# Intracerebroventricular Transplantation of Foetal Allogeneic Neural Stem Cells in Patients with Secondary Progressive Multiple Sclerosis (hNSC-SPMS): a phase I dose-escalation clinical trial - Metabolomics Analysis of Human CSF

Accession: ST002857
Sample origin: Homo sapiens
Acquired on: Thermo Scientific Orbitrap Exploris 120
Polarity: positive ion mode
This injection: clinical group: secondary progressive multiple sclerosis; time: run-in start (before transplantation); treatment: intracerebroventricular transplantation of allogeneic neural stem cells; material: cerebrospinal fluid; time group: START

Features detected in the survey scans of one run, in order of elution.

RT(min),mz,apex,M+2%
0.71,148.0604,6.7e5,-
0.71,276.1440,6.0e5,-
0.71,137.0458,5.9e5,-
0.71,247.1288,5.6e5,-
0.71,211.0689,5.4e5,-
0.71,427.0082,5.1e5,-
0.71,171.1127,5.0e5,-
0.71,153.0407,5.0e5,-
0.71,274.0920,4.9e5,-
0.71,148.0967,4.7e5,-
0.71,133.0318,4.3e5,-
0.71,157.0971,4.2e5,-
0.71,435.0121,4.2e5,-
0.71,262.1647,3.9e5,-
0.71,248.1491,3.6e5,-
0.71,290.1597,3.3e5,-
0.71,328.1025,3.2e5,-
0.71,151.0965,3.2e5,-
0.71,153.0658,3.0e5,-
0.71,291.0699,2.8e5,-
0.71,173.0419,2.8e5,-
0.71,115.0503,2.7e5,-
0.71,144.9821,2.7e5,-
0.71,94.0652,2.6e5,-
0.71,174.1124,2.5e5,-
0.71,194.1175,2.4e5,-
0.71,102.1279,2.4e5,-
0.71,159.1128,2.4e5,-
0.71,269.2111,2.4e5,-
0.71,152.0473,2.2e5,-
0.71,106.0500,2.1e5,-
0.71,209.0556,2.0e5,-
0.71,113.0347,1.9e5,-
0.71,246.0906,1.9e5,-
0.71,178.0862,1.8e5,-
0.71,96.0445,1.7e5,-
0.71,146.0812,1.7e5,-
0.71,520.1391,1.6e5,-
0.71,143.1179,1.5e5,-
0.71,218.9876,1.4e5,-
0.71,143.0815,1.3e5,-
0.71,172.1331,1.3e5,-
0.71,85.0285,1.3e5,-
0.71,259.9833,1.3e5,-
0.71,108.0810,1.1e5,-
0.71,228.0867,1.1e5,-
0.71,170.1174,1.0e5,-
0.71,147.0652,9.9e4,-
0.71,142.0862,8.6e4,-
0.71,102.0916,8.1e4,-
0.71,156.1018,6.0e4,-
0.71,84.0445,6.5e5,-
0.71,250.0379,6.0e5,-
0.71,242.9821,5.0e5,-
0.71,212.9994,4.9e5,-
0.71,159.0276,3.8e5,-
0.71,343.2116,3.3e5,-
0.71,102.0551,3.1e5,-
0.71,224.0632,1.6e5,-
0.71,128.0707,1.5e5,-
0.71,212.0431,1.1e5,-
0.71,272.0198,1.0e5,-
0.71,170.0924,1.0e5,-
0.71,263.0162,1.0e5,-
0.71,157.0131,9.9e4,-
0.71,141.9586,9.3e4,-
0.71,182.9851,9.0e4,-
0.71,168.0635,8.8e4,-
0.71,176.0658,8.1e4,-
0.71,135.0029,6.6e5,-
0.71,132.9873,5.4e5,-
0.71,210.0501,2.2e5,-
0.71,256.2635,1.6e5,-
0.71,126.0551,1.4e5,-
0.71,560.1319,1.1e5,-
0.71,233.9821,1.1e5,-
0.71,124.0394,1.0e5,-
0.71,231.0839,1.0e5,-
0.71,268.0085,9.7e4,-
0.71,272.2301,7.8e4,-
0.72,82.9450,6.4e5,-
0.72,299.2581,2.1e5,-
0.72,494.8428,1.8e5,-
0.72,496.8400,1.3e5,-
0.72,285.2424,1.1e5,-
0.72,380.9225,7.2e4,-
0.72,218.9198,7.2e4,-
0.72,207.0142,5.5e4,-
0.72,233.0785,5.1e4,-
0.72,254.8237,2.8e5,-
0.72,265.9980,2.2e5,-
0.72,208.8909,1.5e5,-
0.72,200.8592,1.1e5,-
0.72,372.7380,1.1e5,-
0.72,267.9951,8.7e4,-
0.72,441.1886,7.5e4,-
0.72,370.7409,7.3e4,-
0.72,220.1179,6.7e4,-
0.72,260.8148,5.9e4,-
0.73,477.1464,2.8e5,-
0.73,205.0971,2.5e5,-
0.73,188.0706,2.0e5,-
0.73,140.9036,1.6e5,-
0.73,314.7794,1.3e5,-
0.73,374.7350,9.0e4,-
0.73,316.7764,8.5e4,-
0.73,430.6967,6.2e4,-
0.73,239.1489,3.1e5,-
0.73,376.7322,4.8e4,-
0.74,199.1805,5.6e4,-
0.74,185.1284,1.2e5,-
0.74,432.6937,6.0e4,-
0.75,582.2075,6.0e4,-
0.76,405.1067,5.6e4,-
0.76,147.0029,1.1e5,-
0.76,204.9614,6.4e4,-
0.78,252.9721,5.4e4,-
0.78,258.9801,4.0e5,-
0.78,316.9388,1.7e5,-
0.78,174.9567,1.2e5,-
0.78,318.9359,6.2e4,-
0.78,203.9747,4.9e4,-
0.79,175.9545,6.8e4,-
0.80,172.9563,5.7e5,31
0.80,131.9299,1.0e5,-
0.80,149.9404,8.8e4,-
0.81,94.0452,2.0e5,-
0.81,99.0138,1.5e5,-
0.81,73.5318,1.4e5,-
0.81,110.5218,8.3e4,-
0.81,134.0393,5.9e4,-
0.81,99.0128,5.1e4,-
0.81,212.0430,5.0e4,-
0.81,82.5371,6.6e5,-
0.81,125.9864,7.8e4,-
0.81,108.0151,5.0e4,-
0.82,90.0084,6.8e4,-
0.82,168.9824,5.3e4,-
0.82,106.5203,4.8e4,-
0.82,145.9899,4.6e4,-
0.82,127.9794,8.6e4,-
0.82,105.5201,6.9e4,-
0.82,182.0291,5.6e4,-
0.82,99.0098,4.6e4,-
0.84,668.1775,6.6e4,-
0.84,162.9926,6.5e4,-
0.84,143.0396,6.3e4,-
0.84,177.0083,5.9e4,-
0.84,158.9977,5.5e4,-
0.85,90.0085,7.4e4,-
0.85,214.0035,8.3e4,-
0.85,186.0086,7.1e4,-
0.85,190.9875,2.2e5,-
0.85,191.9827,5.3e4,-
0.86,126.9717,1.7e5,-
0.86,173.9774,5.0e4,-
0.87,149.9560,8.2e4,-
0.87,217.0032,6.5e4,-
0.87,137.9876,1.6e5,-
0.87,303.8838,5.1e4,-
0.88,203.0855,1.6e5,-
0.88,128.9509,1.3e5,-
0.88,158.9613,3.7e5,-
0.88,184.9855,2.3e5,-
0.88,203.0811,1.4e5,-
0.89,186.9562,1.1e5,-
0.89,186.9926,1.0e5,-
0.89,144.9569,6.3e4,-
0.89,595.1559,5.6e4,-
0.89,202.9875,4.7e4,-
0.89,141.9586,5.5e5,-
0.89,372.1003,4.2e5,-
0.89,159.9691,2.2e5,-
0.89,230.9825,2.1e5,-
0.89,114.9717,1.2e5,-
0.89,185.9834,1.2e5,-
0.89,169.9773,9.5e4,-
0.89,211.0689,8.9e4,-
0.89,135.0030,8.5e4,-
0.89,162.9674,4.5e4,-
0.89,140.9872,2.8e5,-
0.89,170.0326,1.1e5,-
0.89,251.9927,1.0e5,-
0.89,186.9809,9.1e4,-
0.89,245.0268,8.9e4,-
0.89,143.9590,5.6e4,-
0.90,133.0319,5.4e5,-
0.90,233.9821,4.3e5,-
0.90,104.0530,2.1e5,-
0.90,166.0723,2.0e5,-
0.90,275.0087,9.7e4,-
0.90,224.1281,9.4e4,-
0.90,137.0458,9.0e5,-
0.90,440.9810,8.3e5,-
0.90,166.0533,8.0e5,-
0.90,157.0131,7.2e5,-
0.90,212.0078,7.0e5,-
0.90,229.1546,5.9e5,-
0.90,409.0195,5.0e5,-
0.90,139.0026,4.7e5,-
0.90,148.0427,3.8e5,-
0.90,297.0825,3.7e5,-
0.90,393.9829,3.6e5,-
0.90,262.1285,3.5e5,-
0.90,373.0981,3.5e5,-
0.90,442.9763,2.9e5,-
0.90,290.9785,2.7e5,-
0.90,291.9761,2.7e5,-
0.90,247.1288,2.5e5,-
0.90,407.0309,2.5e5,-
0.90,145.5128,2.4e5,-
0.90,291.9875,2.0e5,-
0.90,429.0253,2.0e5,-
0.90,205.0287,1.6e5,-
0.90,307.0241,1.5e5,-
0.90,157.0208,1.4e5,-
0.90,285.9847,1.3e5,-
0.90,295.9743,1.3e5,-
0.90,154.5180,1.2e5,-
0.90,476.3220,1.1e5,-
0.90,328.9834,1.0e5,-
0.90,125.0711,1.0e5,-
0.90,303.2530,1.0e5,-
0.90,305.9673,9.2e4,-
0.90,291.9512,9.0e4,-
0.90,176.0273,8.3e4,-
0.90,149.0320,8.0e4,-
0.90,261.0092,7.6e4,-
0.90,256.0302,7.4e4,-
0.90,333.9821,7.3e4,-
0.90,338.9857,7.3e4,-
0.90,294.9593,6.7e4,-
0.90,205.9871,5.3e4,-
0.90,235.2056,5.0e4,-
0.91,127.0391,4.2e5,-
0.91,113.0347,2.9e5,-
0.91,255.2319,2.7e5,-
0.91,152.0473,2.5e5,-
0.91,241.1547,1.9e5,-
0.91,245.0768,1.6e5,-
0.91,201.9558,1.4e5,-
0.91,415.9648,1.3e5,-
0.91,313.0643,1.3e5,-
0.91,341.3051,1.2e5,-
0.91,261.1445,1.1e5,-
0.91,115.0391,1.1e5,-
0.91,240.9872,1.1e5,-
0.91,137.5241,1.1e5,-
0.91,459.9550,1.0e5,-
0.91,291.0823,1.0e5,-
0.91,148.0969,9.6e4,-
0.91,136.0619,9.5e4,-
0.91,202.1186,8.8e4,-
0.91,297.9712,8.4e4,-
0.91,360.3190,8.0e4,-
0.91,262.9978,7.7e4,-
0.91,112.0395,7.0e4,-
0.91,495.9317,6.9e4,-
0.91,87.0442,6.9e4,-
0.91,272.0078,6.5e4,-
0.91,460.9630,6.1e4,-
0.91,173.0808,5.8e4,-
0.91,241.2162,5.7e4,-
0.91,261.9883,5.6e4,-
0.91,276.9867,5.5e4,-
0.91,83.0856,5.5e4,-
0.91,373.1046,5.2e4,-
0.91,139.9633,5.1e4,-
0.91,78.9990,5.0e4,-
0.91,202.0291,4.9e4,-
0.91,281.9225,4.8e4,-
0.91,284.1340,4.8e4,-
0.91,225.0429,4.5e4,-
0.91,136.0758,5.4e5,-
0.91,250.0380,5.0e5,-
0.91,119.0857,4.9e5,-
0.91,74.0600,4.3e5,-
0.91,121.0649,3.8e5,-
0.91,219.9664,2.7e5,-
0.91,96.0446,1.5e5,-
0.91,253.2162,1.4e5,-
0.91,119.0493,8.2e4,-
0.91,76.0393,7.8e4,-
0.91,334.9656,7.5e4,-
0.91,174.0341,6.0e4,-
0.91,330.9985,5.4e4,-
0.91,159.0651,4.8e4,-
0.92,268.1040,2.4e5,-
0.92,147.0441,2.3e5,-
0.92,261.0581,2.3e5,-
0.92,162.0761,1.5e5,-
0.92,123.0442,1.3e5,-
0.92,140.9958,4.6e4,-
0.92,313.2738,7.9e5,-
0.92,359.3157,3.3e5,-
0.92,114.0551,2.0e5,-
0.92,593.1580,1.8e5,-
0.92,132.0657,1.4e5,-
0.92,99.0138,1.4e5,-
0.92,184.0580,1.1e5,-
0.92,154.0475,9.5e4,-
0.92,86.0602,6.4e4,-
0.92,133.5148,5.6e4,-
0.93,353.2663,8.6e4,-
0.93,225.0604,8.4e4,-
0.93,160.0968,7.3e4,-
0.93,181.0529,3.1e5,-
0.93,205.0641,1.7e5,-
0.93,90.0084,7.8e4,-
0.94,448.2907,1.8e5,-
0.94,110.5219,5.3e4,-
0.94,327.0799,4.7e5,-
0.94,148.0605,2.0e5,-
0.94,191.0550,6.9e4,-
0.94,213.0370,5.3e4,-
0.94,170.9816,1.2e5,-
0.94,142.9665,1.1e5,-
0.94,295.2268,4.8e4,-
0.95,126.9717,1.8e5,-
0.95,298.0816,8.5e4,-
0.96,465.1271,1.8e5,-
0.96,173.9777,5.3e4,-
0.96,214.0035,8.2e4,-
0.96,174.9567,5.8e4,-
0.97,90.0085,9.6e4,-
0.97,173.9803,8.0e4,-
0.97,110.5218,5.8e4,-
0.98,155.0028,6.6e4,-
0.98,87.0999,8.8e4,-
0.98,108.0151,4.6e4,-
0.98,71.0290,5.5e4,-
0.99,142.9386,5.0e4,-
1.00,534.3276,5.2e4,-
1.00,78.9990,5.0e4,-
1.00,158.1539,6.0e4,-
1.01,100.5101,7.6e5,-
1.01,99.0138,2.1e5,-
1.01,244.9981,1.8e5,-
1.01,237.2213,8.4e4,-
1.02,463.1308,8.7e5,-
1.02,405.2385,1.5e5,-
1.02,391.0912,1.1e5,-
1.02,667.1770,1.1e5,-
1.02,90.0085,1.1e5,-
1.02,256.2352,4.6e4,-
1.02,467.8014,6.9e4,-
1.03,369.3516,8.3e4,-
1.03,110.5219,7.3e4,-
1.03,283.1904,4.7e4,-
1.04,485.8121,6.2e4,-
1.04,332.2877,3.7e5,-
1.04,341.2687,8.6e4,-
1.04,214.9875,5.0e4,-
1.05,153.0659,2.3e5,-
1.05,203.9716,1.1e5,-
1.05,197.9848,5.8e4,-
1.05,630.1920,4.9e4,-
1.05,480.1573,8.3e4,-
1.06,221.9821,9.2e4,-
1.06,90.5071,3.7e5,-
1.06,537.1498,6.8e4,-
1.06,168.0631,5.6e4,-
1.07,173.0784,8.2e5,-
1.07,151.0965,2.2e5,-
1.07,271.0925,4.9e4,-
1.07,218.1387,2.8e5,-
1.08,99.0139,2.2e5,-
1.08,110.5219,9.8e4,-
1.09,90.0084,1.0e5,-
1.11,389.1119,1.4e5,-
1.11,129.0660,9.8e4,-
1.11,466.1273,5.1e4,-
1.12,81.5206,3.4e5,-
1.12,91.0060,1.8e5,-
1.12,207.9722,5.9e4,-
1.12,204.0267,1.2e5,-
1.12,90.0084,1.1e5,-
1.12,209.9641,1.0e5,-
1.12,189.9617,1.0e5,-
1.12,250.9907,8.0e4,-
1.12,233.9798,5.5e4,-
1.12,217.9566,2.4e5,-
1.12,204.9852,1.1e5,-
1.12,194.0424,5.7e4,-
1.12,230.9848,4.9e4,-
1.13,167.0554,1.8e5,-
1.14,90.0085,1.2e5,-
1.15,149.0449,1.1e5,-
1.15,112.5196,4.7e4,-
1.16,116.0528,2.0e5,-
1.16,83.0376,7.2e4,-
1.16,119.5280,8.7e4,-
1.17,110.5219,8.4e4,-
1.17,669.1753,4.8e4,-
1.18,629.1956,7.1e4,-
1.19,555.1763,7.5e4,-
1.20,155.0028,6.9e4,-
1.20,466.8174,4.8e4,-
1.21,99.0139,2.2e5,-
1.21,90.0085,1.3e5,-
